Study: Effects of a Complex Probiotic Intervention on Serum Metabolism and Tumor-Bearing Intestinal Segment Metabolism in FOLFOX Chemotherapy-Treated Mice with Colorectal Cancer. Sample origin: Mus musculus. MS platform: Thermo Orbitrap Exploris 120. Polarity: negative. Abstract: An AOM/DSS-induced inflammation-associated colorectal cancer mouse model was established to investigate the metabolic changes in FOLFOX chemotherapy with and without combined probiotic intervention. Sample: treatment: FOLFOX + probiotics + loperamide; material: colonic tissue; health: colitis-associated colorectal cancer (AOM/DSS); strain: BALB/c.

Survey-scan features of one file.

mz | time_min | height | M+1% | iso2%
985.705 | 3.03 | 1.6e5 | - | -
1103.653 | 3.03 | 1.6e5 | - | -
158.980 | 3.03 | 1.5e5 | - | -
171.006 | 3.03 | 1.4e5 | - | -
144.973 | 3.03 | 1.4e5 | - | -
608.909 | 3.03 | 1.3e5 | - | -
764.780 | 3.03 | 1.2e5 | - | -
381.240 | 3.03 | 1.2e5 | - | -
454.916 | 3.04 | 1.2e6 | - | -
736.792 | 3.04 | 1.1e6 | - | -
980.739 | 3.04 | 1.1e6 | - | -
842.826 | 3.04 | 1.1e6 | - | -
737.785 | 3.04 | 1.0e6 | - | -
452.899 | 3.04 | 8.4e5 | - | -
552.894 | 3.04 | 7.9e5 | - | -
356.939 | 3.04 | 6.9e5 | - | -
835.761 | 3.04 | 6.8e5 | - | -
836.756 | 3.04 | 6.7e5 | 68 | 25
844.826 | 3.04 | 6.5e5 | - | -
187.001 | 3.04 | 6.4e5 | - | -
885.745 | 3.04 | 6.4e5 | - | -
886.740 | 3.04 | 6.0e5 | - | -
855.731 | 3.04 | 6.0e5 | - | -
1080.704 | 3.04 | 5.9e5 | - | -
1002.696 | 3.04 | 5.7e5 | 84 | 65
953.707 | 3.04 | 5.6e5 | - | -
903.725 | 3.04 | 5.5e5 | - | -
436.904 | 3.04 | 5.5e5 | - | -
1078.714 | 3.04 | 5.3e5 | - | -
854.736 | 3.04 | 5.0e5 | - | -
532.923 | 3.04 | 4.9e5 | - | -
788.762 | 3.04 | 4.8e5 | - | -
1120.643 | 3.04 | 4.3e5 | 75 | -
1051.683 | 3.04 | 4.2e5 | 89 | 66
688.303 | 3.04 | 4.0e5 | 59 | -
1082.691 | 3.04 | 3.9e5 | - | -
494.955 | 3.04 | 3.3e5 | 32 | 41
755.764 | 3.04 | 3.2e5 | - | -
1003.195 | 3.04 | 3.2e5 | 150 | -
71.875 | 3.04 | 3.1e5 | - | -
1050.689 | 3.04 | 3.1e5 | - | -
902.729 | 3.04 | 3.0e5 | - | -
954.206 | 3.04 | 2.8e5 | 158 | -
836.261 | 3.04 | 2.8e5 | 68 | -
804.753 | 3.04 | 2.6e5 | - | -
904.226 | 3.04 | 2.6e5 | - | -
454.897 | 3.04 | 2.4e5 | - | -
170.969 | 3.04 | 2.3e5 | - | -
786.282 | 3.04 | 2.3e5 | - | -
172.985 | 3.04 | 2.2e5 | - | -
788.266 | 3.04 | 2.1e5 | - | -
666.802 | 3.04 | 2.1e5 | - | -
1071.655 | 3.04 | 2.1e5 | 91 | 68
1002.201 | 3.04 | 2.1e5 | - | -
855.238 | 3.04 | 2.1e5 | - | -
160.992 | 3.04 | 2.0e5 | - | -
76.312 | 3.04 | 2.0e5 | - | -
1054.664 | 3.04 | 1.9e5 | - | -
1053.178 | 3.04 | 1.9e5 | 149 | -
935.729 | 3.04 | 1.8e5 | - | -
97.978 | 3.04 | 1.8e5 | - | -
1020.675 | 3.04 | 1.7e5 | - | -
842.750 | 3.04 | 1.7e5 | - | -
637.820 | 3.04 | 1.5e5 | - | -
554.280 | 3.04 | 1.4e5 | - | -
690.291 | 3.04 | 1.4e5 | - | -
907.203 | 3.04 | 1.4e5 | 141 | -
253.129 | 3.05 | 1.2e6 | - | -
787.765 | 3.05 | 5.7e5 | - | -
707.770 | 3.05 | 4.6e5 | - | -
756.759 | 3.05 | 4.5e5 | - | -
806.741 | 3.05 | 4.5e5 | 71 | -
856.723 | 3.05 | 4.4e5 | - | -
805.747 | 3.05 | 4.1e5 | - | -
281.086 | 3.05 | 2.6e5 | - | -
986.694 | 3.05 | 2.6e5 | - | -
1022.666 | 3.05 | 2.6e5 | - | -
742.775 | 3.05 | 2.6e5 | - | -
706.776 | 3.05 | 2.5e5 | - | -
789.753 | 3.05 | 2.5e5 | - | -
840.753 | 3.05 | 2.4e5 | - | -
131.034 | 3.05 | 2.4e5 | - | -
887.731 | 3.05 | 2.4e5 | - | -
639.805 | 3.05 | 2.3e5 | - | -
191.066 | 3.05 | 2.1e5 | - | -
857.222 | 3.05 | 2.1e5 | 129 | -
391.151 | 3.05 | 2.1e5 | - | -
922.697 | 3.05 | 2.0e5 | 63 | 91
665.804 | 3.05 | 2.0e5 | - | -
856.231 | 3.05 | 1.9e5 | - | -
1123.623 | 3.05 | 1.9e5 | 59 | -
652.850 | 3.05 | 1.9e5 | - | -
1152.634 | 3.05 | 1.8e5 | - | -
757.260 | 3.05 | 1.5e5 | - | -
212.957 | 3.05 | 1.5e5 | - | -
709.262 | 3.05 | 1.5e5 | - | -
1142.601 | 3.05 | 1.4e5 | - | -
974.663 | 3.05 | 1.3e5 | 76 | -
748.825 | 3.05 | 1.3e5 | - | -
1155.614 | 3.05 | 1.2e5 | - | -
119.016 | 3.06 | 7.6e5 | - | -
179.038 | 3.06 | 7.3e5 | - | -
219.098 | 3.06 | 7.3e5 | - | -
757.752 | 3.06 | 5.2e5 | - | -
341.107 | 3.06 | 5.2e5 | - | -
708.765 | 3.06 | 4.3e5 | - | -
99.008 | 3.06 | 4.1e5 | - | -
758.746 | 3.06 | 3.0e5 | - | -
658.782 | 3.06 | 2.9e5 | - | -
177.040 | 3.06 | 2.8e5 | - | -
221.030 | 3.06 | 2.8e5 | - | -
173.056 | 3.06 | 2.6e5 | - | -
202.938 | 3.06 | 2.5e5 | - | -
1006.660 | 3.06 | 2.3e5 | - | -
638.812 | 3.06 | 2.3e5 | - | -
657.788 | 3.06 | 2.3e5 | - | -
159.029 | 3.06 | 2.2e5 | - | -
237.061 | 3.06 | 2.1e5 | - | -
112.988 | 3.06 | 2.1e5 | - | -
739.768 | 3.06 | 1.9e5 | 59 | -
142.998 | 3.06 | 1.8e5 | - | -
206.066 | 3.06 | 1.8e5 | - | -
728.739 | 3.06 | 1.8e5 | - | -
957.676 | 3.06 | 1.7e5 | - | -
1024.644 | 3.06 | 1.6e5 | 84 | -
758.250 | 3.06 | 1.4e5 | - | -
207.050 | 3.06 | 1.4e5 | - | -
875.698 | 3.06 | 1.4e5 | - | -
244.093 | 3.07 | 3.3e5 | - | -
690.783 | 3.07 | 3.3e5 | - | -
808.724 | 3.07 | 2.4e5 | - | -
660.766 | 3.07 | 2.3e5 | - | -
824.720 | 3.07 | 2.2e5 | 41 | 95
147.946 | 3.07 | 2.0e5 | - | -
646.797 | 3.07 | 1.8e5 | - | -
809.714 | 3.07 | 1.6e5 | - | -
727.738 | 3.07 | 1.5e5 | - | -
777.717 | 3.07 | 1.5e5 | - | -
494.852 | 3.07 | 1.2e5 | - | -
640.797 | 3.07 | 1.2e5 | - | -
644.798 | 3.09 | 3.5e5 | - | -
659.773 | 3.09 | 3.2e5 | - | -
137.996 | 3.09 | 3.1e5 | - | -
726.744 | 3.09 | 2.8e5 | - | -
709.754 | 3.09 | 2.5e5 | - | -
888.706 | 3.09 | 2.0e5 | - | -
926.665 | 3.09 | 1.6e5 | - | -
710.743 | 3.09 | 1.5e5 | 63 | -
609.792 | 3.09 | 1.5e5 | - | -
691.767 | 3.09 | 1.3e5 | - | -
928.644 | 3.09 | 1.2e5 | - | -
155.020 | 3.10 | 9.1e5 | - | -
158.970 | 3.10 | 8.0e5 | - | -
159.077 | 3.10 | 6.7e5 | - | -
114.980 | 3.10 | 5.4e5 | - | -
102.056 | 3.10 | 4.4e5 | - | -
610.784 | 3.10 | 1.4e5 | - | -
678.748 | 3.10 | 1.4e5 | - | -
760.726 | 3.10 | 1.4e5 | 47 | -
189.087 | 3.11 | 4.4e5 | - | -
160.949 | 3.11 | 2.0e5 | - | -
729.720 | 3.11 | 1.7e5 | - | -
711.737 | 3.11 | 1.4e5 | - | -
679.741 | 3.11 | 1.3e5 | - | -
142.025 | 3.11 | 1.3e5 | - | -
878.669 | 3.11 | 1.1e5 | - | -
448.845 | 3.12 | 1.1e6 | 9 | 37
546.822 | 3.12 | 5.4e5 | - | -
590.810 | 3.12 | 5.0e5 | - | -
628.767 | 3.12 | 4.1e5 | 44 | 38
112.985 | 3.12 | 2.5e5 | - | -
592.811 | 3.12 | 2.1e5 | - | -
790.731 | 3.12 | 1.7e5 | - | -
730.711 | 3.12 | 1.6e5 | - | -
830.670 | 3.12 | 1.4e5 | - | -
680.734 | 3.12 | 1.3e5 | 50 | -
829.679 | 3.12 | 1.3e5 | - | -
681.729 | 3.12 | 1.2e5 | 48 | -
692.762 | 3.12 | 1.2e5 | - | -
780.691 | 3.12 | 1.2e5 | - | -
732.698 | 3.12 | 1.2e5 | - | -
432.814 | 3.13 | 8.9e5 | - | -
530.790 | 3.13 | 5.3e5 | - | -
492.834 | 3.13 | 5.0e5 | - | -
394.858 | 3.13 | 4.8e5 | - | -
434.812 | 3.13 | 3.1e5 | - | -
548.820 | 3.13 | 2.3e5 | - | -
135.029 | 3.13 | 2.2e5 | - | -
630.747 | 3.13 | 2.1e5 | 66 | 59
690.770 | 3.13 | 2.0e5 | - | -
532.789 | 3.13 | 2.0e5 | - | -
292.827 | 3.13 | 2.0e5 | - | -
434.793 | 3.13 | 1.7e5 | - | -
532.769 | 3.13 | 1.5e5 | - | -
116.959 | 3.13 | 1.4e5 | - | -
661.756 | 3.13 | 1.4e5 | - | -
390.803 | 3.13 | 1.3e5 | - | -
494.813 | 3.13 | 1.3e5 | - | -
731.703 | 3.13 | 1.2e5 | - | -
252.892 | 3.14 | 1.0e6 | 4 | 24
